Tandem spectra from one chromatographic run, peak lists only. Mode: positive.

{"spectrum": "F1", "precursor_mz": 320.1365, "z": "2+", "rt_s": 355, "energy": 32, "m_z": [482.1539,354.0577,320.1368,311.1309,308.0555,298.6253,298.1237,290.0460,289.6131,289.1179,232.5771,86.0965,84.0809,84.0445], "relInt": [11.8,7.5,100.0,17.2,12.3,26.2,97.4,11.7,11.1,12.4,12.9,48.0,12.7,13.2]}

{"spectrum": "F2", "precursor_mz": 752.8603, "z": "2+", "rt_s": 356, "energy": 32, "m_z": [752.8587,744.8276,744.3456,743.8554,738.3413,737.8602,735.3387,734.8486,729.3424,728.8541,722.8426,156.0769,129.1025,110.0715], "relInt": [100.0,3.2,10.8,8.2,4.0,6.9,3.2,2.8,2.7,2.4,2.4,2.2,3.6,7.2]}

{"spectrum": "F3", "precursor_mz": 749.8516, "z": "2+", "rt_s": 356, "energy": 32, "m_z": [749.8548,741.3366,740.8505,735.3372,734.8519,731.8412,726.3339,725.8455,720.3326,719.8414,716.8348,711.3187,710.8406,129.1022], "relInt": [100.0,6.1,9.7,5.0,9.6,2.1,3.7,5.2,1.9,4.7,1.7,2.0,3.2,5.2]}

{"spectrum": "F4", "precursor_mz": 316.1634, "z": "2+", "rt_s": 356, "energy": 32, "m_z": [484.2523,397.2202,267.1084,249.0971,207.1127,173.1289,156.0769,121.0844,120.0809,110.0714,101.0709,86.0966], "relInt": [10.9,4.9,7.8,6.0,8.3,5.6,31.1,6.3,100.0,14.9,4.7,5.2]}

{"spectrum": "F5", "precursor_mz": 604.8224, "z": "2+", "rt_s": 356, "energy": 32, "m_z": [604.8235,596.3171,595.8188,591.3234,590.8265,540.3024,240.1343,222.1239,214.1274,130.1059,129.1024,102.0550,84.0809,84.0445], "relInt": [100.0,4.9,8.8,5.4,11.5,3.4,6.2,3.9,2.5,7.3,42.8,4.1,18.5,4.5]}

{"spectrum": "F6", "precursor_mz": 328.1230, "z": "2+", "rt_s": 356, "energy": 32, "m_z": [328.1232,312.0641,306.6094,306.1096,305.6128,297.6013,297.1043,294.0534,284.0686,169.0616,132.1020,86.0965,84.0809,84.0444], "relInt": [23.6,65.5,21.5,82.9,13.5,13.4,31.5,18.8,17.6,14.3,28.2,100.0,32.5,63.3]}

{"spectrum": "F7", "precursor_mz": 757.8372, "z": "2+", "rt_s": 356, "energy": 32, "m_z": [757.8342,749.3240,748.8340,748.3548,743.3209,742.8299,742.3394,739.8271,734.3023,733.8253,733.3293,724.8335,129.1024,110.0718], "relInt": [100.0,20.4,47.7,13.0,9.6,26.8,16.2,11.8,9.2,24.5,15.7,7.9,25.2,10.6]}

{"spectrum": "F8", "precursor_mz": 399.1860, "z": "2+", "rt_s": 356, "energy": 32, "m_z": [567.2723,399.1862,231.0953,203.1027,201.1231,185.0925,140.0713,133.0606,129.1019,110.0713,86.0961,84.0807,84.0441,74.0602], "relInt": [78.2,46.7,59.5,95.8,22.2,32.9,33.4,40.4,25.9,25.9,32.2,30.4,48.4,100.0]}

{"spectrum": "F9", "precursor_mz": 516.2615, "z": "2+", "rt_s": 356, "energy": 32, "m_z": [578.6139,505.5042,472.2769,216.0974,187.1435,129.1025,120.0805,110.0715,106.0497,105.0654,101.0712,86.0965,84.0809,84.0447], "relInt": [13.8,18.7,21.0,10.1,37.9,64.9,10.0,32.6,10.2,10.4,13.8,100.0,35.1,23.6]}

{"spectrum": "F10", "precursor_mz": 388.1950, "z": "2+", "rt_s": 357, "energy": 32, "m_z": [404.2655,366.1980,360.1401,358.1359,231.0982,204.0978,203.1023,187.0705,133.0609,129.1023,87.0556,84.0809,84.0446,70.0652], "relInt": [13.8,28.5,26.7,22.7,32.0,18.7,20.1,17.9,100.0,26.2,23.1,19.3,19.2,18.1]}

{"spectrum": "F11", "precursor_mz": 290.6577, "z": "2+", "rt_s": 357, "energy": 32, "m_z": [282.1168,268.1268,259.1171,235.1211,220.8867,218.8686,145.0505,116.0709,110.0714,86.0963,85.0280,84.0809,84.0445,70.0654], "relInt": [12.2,21.1,42.2,13.1,14.7,46.0,15.1,52.2,100.0,14.1,53.3,21.8,70.1,31.6]}

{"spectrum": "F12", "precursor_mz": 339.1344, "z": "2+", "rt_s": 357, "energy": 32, "m_z": [323.1202,314.1128,301.6080,301.1088,300.6130,300.1201,292.1043,291.1159,278.6088,278.1055,269.1021,86.0963,84.0809,84.0444], "relInt": [21.9,39.3,23.2,89.3,18.2,20.6,50.9,21.1,31.0,100.0,33.9,26.4,17.9,83.5]}

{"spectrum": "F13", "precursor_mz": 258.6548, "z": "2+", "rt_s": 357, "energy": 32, "m_z": [389.2416,371.2258,258.6557,244.9281,240.1342,218.8678,164.8990,129.1028,104.1072,86.0965,85.0284,84.0804,84.0445,56.0499], "relInt": [21.0,12.9,29.3,10.7,40.5,19.8,11.6,91.0,12.8,50.6,16.1,34.2,100.0,26.5]}

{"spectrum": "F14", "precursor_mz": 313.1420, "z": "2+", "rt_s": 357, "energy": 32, "m_z": [299.0616,297.0474,291.6337,291.1331,290.6358,283.0326,282.1239,281.0521,268.1285,259.1220,149.0225,91.0541,86.0966,84.0449], "relInt": [100.0,7.5,6.6,17.9,14.5,8.6,10.9,20.8,18.2,20.2,13.6,20.5,10.2,12.0]}

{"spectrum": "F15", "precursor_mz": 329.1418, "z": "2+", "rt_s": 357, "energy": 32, "m_z": [320.1347,313.0668,312.0622,311.1149,306.6117,298.1218,297.6059,291.1288,259.1206,132.1017,87.0996,86.0964,84.0806,84.0444], "relInt": [50.6,26.9,31.5,32.7,66.0,22.0,24.6,14.2,16.1,22.5,16.7,100.0,22.2,42.4]}

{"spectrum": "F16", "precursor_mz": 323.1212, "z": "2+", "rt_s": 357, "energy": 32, "m_z": [314.1161,301.1113,292.1036,291.6154,291.1276,278.6047,278.1050,269.1009,218.8675,208.8841,169.0605,86.0966,84.0808,84.0444], "relInt": [28.6,41.7,31.8,23.4,35.8,21.5,97.3,25.0,33.1,23.2,19.3,42.2,24.1,100.0]}

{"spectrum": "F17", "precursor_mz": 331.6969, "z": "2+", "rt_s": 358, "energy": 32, "m_z": [595.2391,331.6956,323.1938,322.6931,315.1974,313.6856,312.1772,302.8020,175.1196,156.5936,110.0723,86.0958,84.0444,70.0654], "relInt": [18.1,100.0,26.5,56.1,12.1,15.2,45.6,10.7,34.4,19.4,38.0,11.1,13.9,15.1]}

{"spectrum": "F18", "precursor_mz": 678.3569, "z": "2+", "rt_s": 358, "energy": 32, "m_z": [831.7463,831.4050,794.0471,793.7099,787.7006,751.0231,678.3591,664.3467,216.0978,181.0593,129.1023,120.0811,110.0715,105.0661], "relInt": [17.9,52.7,14.8,22.9,14.2,14.7,100.0,17.4,53.2,13.9,40.1,14.3,33.3,37.8]}

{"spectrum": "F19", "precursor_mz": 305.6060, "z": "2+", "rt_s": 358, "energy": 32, "m_z": [463.0765,312.0628,284.0705,225.4236,220.8831,219.8694,218.8699,216.8854,202.8736,129.1006,86.0963,84.0810,84.0441,76.2930], "relInt": [24.6,43.5,23.4,20.4,48.2,39.1,72.3,21.6,33.7,20.2,96.9,67.1,100.0,22.3]}

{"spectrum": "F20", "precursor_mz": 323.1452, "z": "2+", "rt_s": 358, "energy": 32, "m_z": [415.1485,308.9295,301.1110,292.1021,291.1229,278.6119,278.1073,269.1018,218.8694,208.8835,156.0773,86.0967,84.0808,84.0444], "relInt": [27.9,47.7,27.2,35.4,54.1,29.8,92.9,33.3,64.2,39.2,26.8,48.1,39.8,100.0]}

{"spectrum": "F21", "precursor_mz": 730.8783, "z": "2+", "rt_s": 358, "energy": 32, "m_z": [892.4534,867.5151,782.4252,730.8810,678.3574,664.3658,605.3237,604.8105,595.8232,253.1175,240.1361,129.1023,120.0806,110.0714], "relInt": [4.1,2.1,2.9,100.0,4.4,2.8,3.9,3.1,2.2,2.6,2.6,15.3,12.7,3.2]}

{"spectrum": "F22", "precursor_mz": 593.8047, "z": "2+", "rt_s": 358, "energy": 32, "m_z": [691.3448,668.7397,587.9610,195.0846,159.0918,147.0776,130.0502,129.1026,110.0715,106.0505,101.0712,86.0963,84.0808,84.0446], "relInt": [15.6,13.8,14.6,14.6,16.3,18.6,19.5,55.1,100.0,21.9,24.0,39.8,41.9,61.7]}

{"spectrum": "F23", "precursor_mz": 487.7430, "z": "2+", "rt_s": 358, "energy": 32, "m_z": [760.3821,661.3130,605.3215,604.8206,532.2730,444.2856,380.6928,215.1025,201.1228,187.1078,129.1021,120.0809,106.0500,72.0809], "relInt": [39.4,25.7,12.8,16.7,28.1,19.9,11.8,37.5,13.0,100.0,19.2,52.6,20.3,38.5]}

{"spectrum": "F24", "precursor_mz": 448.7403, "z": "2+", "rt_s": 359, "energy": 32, "m_z": [684.3868,656.3920,585.3169,448.7407,411.2301,269.1254,213.0988,201.1231,159.0928,110.0713,86.0966,84.0809,84.0443,72.0808], "relInt": [14.9,9.4,8.0,62.3,8.4,9.8,22.9,7.8,8.3,100.0,13.1,9.9,13.3,25.0]}

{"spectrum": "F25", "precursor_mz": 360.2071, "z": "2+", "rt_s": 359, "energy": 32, "m_z": [369.2006,360.2072,351.7110,351.2039,342.1976,302.7755,232.1400,215.8042,199.0223,185.1039,184.0360,110.0717,88.2075,70.0655], "relInt": [13.9,100.0,6.6,26.0,8.9,5.9,6.1,8.2,6.1,18.7,29.5,22.8,6.3,5.8]}

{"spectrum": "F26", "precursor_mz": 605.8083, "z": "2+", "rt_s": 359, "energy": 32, "m_z": [731.6576,731.3334,703.8627,703.6113,703.3553,597.2991,199.1808,186.1242,136.0754,129.1023,110.0714,86.0964,84.0810,84.0445], "relInt": [11.3,11.3,20.1,25.3,16.4,10.7,17.3,31.6,21.7,24.5,100.0,43.4,18.9,12.3]}

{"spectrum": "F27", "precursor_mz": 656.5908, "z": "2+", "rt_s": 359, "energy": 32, "m_z": [581.6172,581.2886,274.0919,201.1237,197.0442,186.0763,167.0339,144.0655,138.0545,132.1021,126.0551,121.0285,110.0718,101.0710], "relInt": [54.4,56.2,100.0,67.7,34.3,44.5,42.6,35.2,41.7,37.3,57.5,61.1,95.8,34.3]}

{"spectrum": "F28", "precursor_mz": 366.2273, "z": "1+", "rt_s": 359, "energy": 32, "m_z": [233.1287,190.0861,152.1073,138.0549,110.0721,94.0695,89.8912], "relInt": [54.2,51.6,37.2,100.0,62.7,28.7,28.3]}

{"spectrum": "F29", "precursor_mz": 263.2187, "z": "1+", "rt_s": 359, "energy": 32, "m_z": [120.0809,116.0707,70.0652], "relInt": [86.1,100.0,8.9]}

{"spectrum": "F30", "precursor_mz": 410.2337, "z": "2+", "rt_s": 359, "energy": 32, "m_z": [545.2974,460.2801,442.2672,410.2351,401.7272,401.2323,315.1943,195.0853,147.1124,130.0865,129.1022,110.0715,84.0809,84.0442], "relInt": [4.5,13.6,9.6,100.0,3.5,5.7,4.2,5.2,6.3,8.6,24.9,13.0,44.2,4.8]}

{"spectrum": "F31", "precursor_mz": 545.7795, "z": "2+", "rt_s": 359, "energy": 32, "m_z": [585.5842,585.2566,584.9288,545.7874,251.1495,223.1558,187.1453,156.0769,129.1024,110.0715,101.0711,86.0965,84.0808,84.0446], "relInt": [25.1,54.5,55.8,54.2,21.7,20.7,20.1,42.8,44.9,100.0,17.6,84.3,27.8,23.9]}

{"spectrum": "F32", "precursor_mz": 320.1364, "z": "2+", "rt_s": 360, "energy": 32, "m_z": [412.1995,320.1336,298.1221,86.0965,84.7325,84.0806,81.5479,70.0652], "relInt": [22.4,100.0,70.6,42.9,19.4,27.4,21.3,52.9]}

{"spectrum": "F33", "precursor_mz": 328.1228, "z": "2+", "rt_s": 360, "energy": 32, "m_z": [264.5809,185.1665,150.2523,116.0714,98.9840,86.0967,84.0812,84.0445,75.7212,72.8283,72.0808,60.0381,56.4965], "relInt": [38.2,58.3,33.9,92.4,47.7,100.0,37.2,43.6,36.4,35.4,51.7,31.6,30.5]}

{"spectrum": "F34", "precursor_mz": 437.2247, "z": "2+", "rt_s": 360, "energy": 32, "m_z": [437.2256,415.7317,415.2296,393.7180,393.2166,337.1761,336.6746,287.1773,222.6562,185.0919,120.0808,110.0716,84.0445,70.0652], "relInt": [17.4,19.2,60.9,26.1,100.0,12.1,39.9,14.7,9.0,22.4,20.9,20.6,20.7,40.6]}

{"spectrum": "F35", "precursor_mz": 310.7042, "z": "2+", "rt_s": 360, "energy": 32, "m_z": [336.2532,310.7043,297.0506,288.7065,288.1965,287.7012,279.1885,278.6967,265.1895,257.1940,130.0863,110.0706,84.9598,84.0808], "relInt": [27.1,100.0,31.2,14.6,18.4,10.4,43.2,12.9,17.4,30.1,10.9,11.9,38.1,45.2]}

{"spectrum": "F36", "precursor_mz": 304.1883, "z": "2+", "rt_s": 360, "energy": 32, "m_z": [478.3307,433.3084,416.2945,415.2935,350.2322,332.2213,286.6730,275.1306,232.1527,218.8682,147.0767,130.0497,85.0287,84.0445], "relInt": [9.0,27.2,11.9,37.9,9.4,9.0,13.0,13.5,8.7,10.1,16.0,100.0,11.2,58.2]}

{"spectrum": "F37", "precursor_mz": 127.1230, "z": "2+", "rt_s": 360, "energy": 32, "m_z": [127.1211,113.0190,109.0633,109.0283,100.0756,99.0030,95.0085,84.0809,82.0652,81.0687,81.0324,80.9914,71.0482,57.0442], "relInt": [5.1,100.0,4.7,9.3,6.6,15.7,13.0,22.2,33.8,5.2,4.2,4.3,5.1,4.6]}

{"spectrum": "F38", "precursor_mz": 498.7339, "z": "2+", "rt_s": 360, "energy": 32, "m_z": [585.3232,531.2952,530.9603,498.7332,492.6222,240.0973,201.1232,156.0769,136.0758,129.1021,129.0666,110.0714,86.0963,84.0444], "relInt": [22.9,19.5,24.4,32.0,20.2,24.2,22.0,38.8,100.0,34.9,41.0,81.8,31.3,51.8]}

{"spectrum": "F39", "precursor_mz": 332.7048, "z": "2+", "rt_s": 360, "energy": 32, "m_z": [332.7056,324.2026,323.6999,319.0957,315.1935,314.6937,312.1773,306.1898,305.6883,291.6924,175.1204,156.0772,110.0717,70.0655], "relInt": [100.0,31.6,76.5,26.3,28.1,56.0,15.5,17.4,42.5,18.0,20.5,16.7,18.5,18.4]}

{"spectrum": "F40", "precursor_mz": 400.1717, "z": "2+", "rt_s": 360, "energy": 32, "m_z": [686.2638,526.2370,457.1700,400.1775,349.1259,285.1359,253.0932,188.0697,159.0908,110.0714,88.0394,86.0964,70.0648,69.0697], "relInt": [6.4,5.1,5.1,10.1,8.2,8.0,17.6,4.7,8.2,40.8,6.7,100.0,11.5,7.9]}

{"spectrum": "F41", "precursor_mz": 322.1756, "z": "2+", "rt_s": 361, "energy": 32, "m_z": [333.2048,315.1961,313.6813,313.1700,304.6720,304.1635,297.1868,295.1597,293.1357,275.1248,258.0970,218.8724,156.0768,110.0715], "relInt": [12.8,40.6,11.1,35.3,9.9,32.3,18.6,13.8,13.8,100.0,11.0,10.2,94.8,99.4]}

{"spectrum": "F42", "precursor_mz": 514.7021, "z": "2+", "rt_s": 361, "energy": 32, "m_z": [615.3066,614.9715,496.3105,461.4844,187.1430,136.0766,129.1021,110.0713,102.0543,101.0710,86.0963,84.0806,84.0446,72.0807], "relInt": [22.6,25.8,21.0,18.9,47.7,24.4,52.5,100.0,19.0,18.9,87.7,46.3,52.1,84.8]}

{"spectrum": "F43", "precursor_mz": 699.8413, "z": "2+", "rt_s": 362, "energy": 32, "m_z": [842.4169,699.8406,690.8174,635.8109,593.3037,592.7943,590.3353,421.7155,253.0935,201.1231,187.1446,136.0755,129.1025,110.0717], "relInt": [9.3,100.0,5.7,5.5,6.3,11.4,6.4,4.5,5.9,5.2,5.2,4.9,17.3,31.3]}

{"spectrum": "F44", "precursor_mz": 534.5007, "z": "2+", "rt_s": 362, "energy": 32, "m_z": [585.2585,584.9300,584.5994,549.5831,253.1198,243.1362,209.1288,199.1435,129.1024,110.0713,101.0710,86.0965,84.0808,84.0444], "relInt": [38.2,88.3,88.7,31.8,33.4,31.5,91.3,31.7,71.6,100.0,31.5,99.9,68.8,54.1]}

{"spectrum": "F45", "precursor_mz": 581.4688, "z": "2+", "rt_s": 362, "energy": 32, "m_z": [823.4007,822.8976,779.8805,779.3884,319.1394,185.0922,157.0967,129.1023,120.0807,110.0714,101.0708,86.0964,84.0808,84.0445], "relInt": [32.1,37.4,19.1,23.9,14.8,19.7,26.1,44.7,15.1,100.0,16.0,28.8,31.5,32.2]}

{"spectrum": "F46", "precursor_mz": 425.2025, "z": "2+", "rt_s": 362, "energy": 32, "m_z": [516.2787,419.5649,302.7871,284.6498,271.3177,133.0612,110.0720,99.0806,88.0396,86.9776,86.0966,84.0805,84.0447,81.0703], "relInt": [27.2,31.7,29.2,24.7,26.1,35.1,100.0,33.6,54.8,21.8,88.6,33.9,37.5,37.7]}

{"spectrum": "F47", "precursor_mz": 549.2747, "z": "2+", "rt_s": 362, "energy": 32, "m_z": [540.7730,540.2728,500.2122,460.2754,195.0859,136.0759,133.0612,129.1024,129.0670,110.0715,101.0704,86.0963,84.0808,84.0445], "relInt": [20.5,43.7,17.5,26.9,18.5,43.1,23.4,45.9,22.5,88.1,24.8,46.2,100.0,52.5]}

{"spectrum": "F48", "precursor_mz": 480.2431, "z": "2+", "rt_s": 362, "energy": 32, "m_z": [746.3650,474.2518,462.2658,416.2506,187.1063,186.1235,141.1023,129.1022,110.0714,86.0964,84.0809,84.0442,72.0810,70.0650], "relInt": [27.1,18.8,75.1,24.9,21.4,61.7,17.4,50.9,65.7,20.4,100.0,31.9,61.6,19.7]}

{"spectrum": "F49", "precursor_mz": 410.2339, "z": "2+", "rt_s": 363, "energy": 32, "m_z": [470.2395,460.2841,410.2388,401.7213,392.7175,388.6919,276.1585,195.0882,136.0761,130.0870,129.1016,110.0711,84.0810,84.0446], "relInt": [21.2,9.6,100.0,72.7,33.5,9.8,9.8,20.0,12.7,12.2,35.3,39.9,56.2,15.7]}

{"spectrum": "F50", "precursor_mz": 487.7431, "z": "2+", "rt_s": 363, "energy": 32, "m_z": [760.3853,604.8286,532.2764,478.2453,403.2317,201.1235,187.1074,186.1225,129.1022,120.0809,110.0718,84.0448,72.0808,70.0651], "relInt": [30.3,33.6,44.3,55.1,33.0,30.3,36.4,31.0,35.8,100.0,45.4,35.6,84.6,36.9]}

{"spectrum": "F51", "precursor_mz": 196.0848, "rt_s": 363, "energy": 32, "m_z": [167.9707,163.9763,149.9613,139.0694,138.0660,131.9502,123.9455,121.0286,118.9432,117.9349,105.9348,89.9398,72.9371,71.9295], "relInt": [10.8,11.4,100.0,32.6,11.8,21.9,9.0,21.2,9.0,24.7,78.8,18.8,11.5,12.9]}

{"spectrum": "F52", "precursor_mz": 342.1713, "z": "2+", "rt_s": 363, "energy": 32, "m_z": [456.2270,455.2249,269.1608,229.1177,202.1265,201.1235,183.1129,157.0797,156.1021,156.0770,141.1022,110.0715,88.0395,86.0965], "relInt": [4.4,26.3,10.2,6.5,7.4,100.0,9.2,5.0,7.7,81.5,9.1,30.9,6.4,44.9]}

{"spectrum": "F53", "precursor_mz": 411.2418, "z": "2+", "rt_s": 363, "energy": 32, "m_z": [547.3143,470.2352,462.2942,444.2911,411.2421,402.2281,401.7211,195.0855,147.1124,130.0862,129.1024,110.0716,84.0808,84.0445], "relInt": [6.4,6.2,15.8,8.3,100.0,11.0,16.4,7.9,7.2,9.0,23.5,15.0,49.2,8.8]}

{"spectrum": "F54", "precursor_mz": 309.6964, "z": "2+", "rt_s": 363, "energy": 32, "m_z": [334.2374,309.6967,287.1881,286.6940,278.6819,278.1805,264.6849,264.1831,256.6859,256.1858,255.1779,130.0866,110.0716,84.0809], "relInt": [23.5,100.0,15.1,7.1,18.4,45.9,7.2,27.7,9.5,25.0,8.3,10.6,12.5,44.3]}

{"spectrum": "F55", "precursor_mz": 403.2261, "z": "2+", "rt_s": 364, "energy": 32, "m_z": [621.1517,558.0800,394.7278,394.2178,389.1112,307.3071,302.7997,144.2048,129.1024,110.0715,102.0778,88.0392,84.0811,70.0658], "relInt": [20.8,19.3,40.2,100.0,32.9,18.7,27.8,18.3,36.0,49.9,18.8,32.6,27.9,24.8]}

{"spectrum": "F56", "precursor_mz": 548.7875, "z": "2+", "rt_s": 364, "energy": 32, "m_z": [584.9269,548.7839,540.2672,412.1417,286.1241,209.1284,136.0747,129.1021,110.0714,104.0527,101.0705,86.0965,84.0810,84.0443], "relInt": [14.2,75.5,20.4,11.6,16.7,24.6,18.3,50.5,100.0,12.1,16.3,44.0,60.4,49.2]}

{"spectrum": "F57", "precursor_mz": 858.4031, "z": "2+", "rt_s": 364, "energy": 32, "m_z": [1292.5543,1291.5591,858.4041,646.7828,646.2867,312.1566,237.1277,209.1384,186.0791,144.0661,138.0552,136.0760,129.1024,126.0559], "relInt": [7.8,17.8,100.0,6.8,15.1,9.2,7.1,6.6,5.6,8.1,7.6,5.5,14.4,6.6]}

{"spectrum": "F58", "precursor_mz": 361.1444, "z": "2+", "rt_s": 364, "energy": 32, "m_z": [493.1735,361.1474,304.1320,303.6355,303.1390,294.6298,280.1376,247.0907,246.5972,215.0811,201.1237,156.0766,110.0714,86.0964], "relInt": [8.1,100.0,8.0,44.0,44.6,10.4,12.0,18.3,8.9,7.3,9.7,21.0,77.9,27.2]}

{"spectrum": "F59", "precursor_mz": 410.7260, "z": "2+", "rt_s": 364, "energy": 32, "m_z": [462.2960,402.2250,401.7203,392.7139,279.0979,247.1281,201.1239,195.0857,136.0755,129.1021,110.0716,86.0963,84.0809,84.0445], "relInt": [20.5,24.4,66.3,27.7,18.4,68.2,41.6,25.0,100.0,46.1,43.8,24.8,92.4,19.8]}

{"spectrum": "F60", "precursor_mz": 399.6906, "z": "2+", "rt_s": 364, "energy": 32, "m_z": [285.1338,248.6139,184.0732,116.4436,110.0710,99.6985,86.0961,84.0816,82.0449,70.0649], "relInt": [12.8,12.1,100.0,8.9,24.8,9.7,13.7,8.9,7.7,32.3]}

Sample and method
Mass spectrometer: Thermo Q Exactive HF-X Orbitrap
Run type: pooled QC
Sample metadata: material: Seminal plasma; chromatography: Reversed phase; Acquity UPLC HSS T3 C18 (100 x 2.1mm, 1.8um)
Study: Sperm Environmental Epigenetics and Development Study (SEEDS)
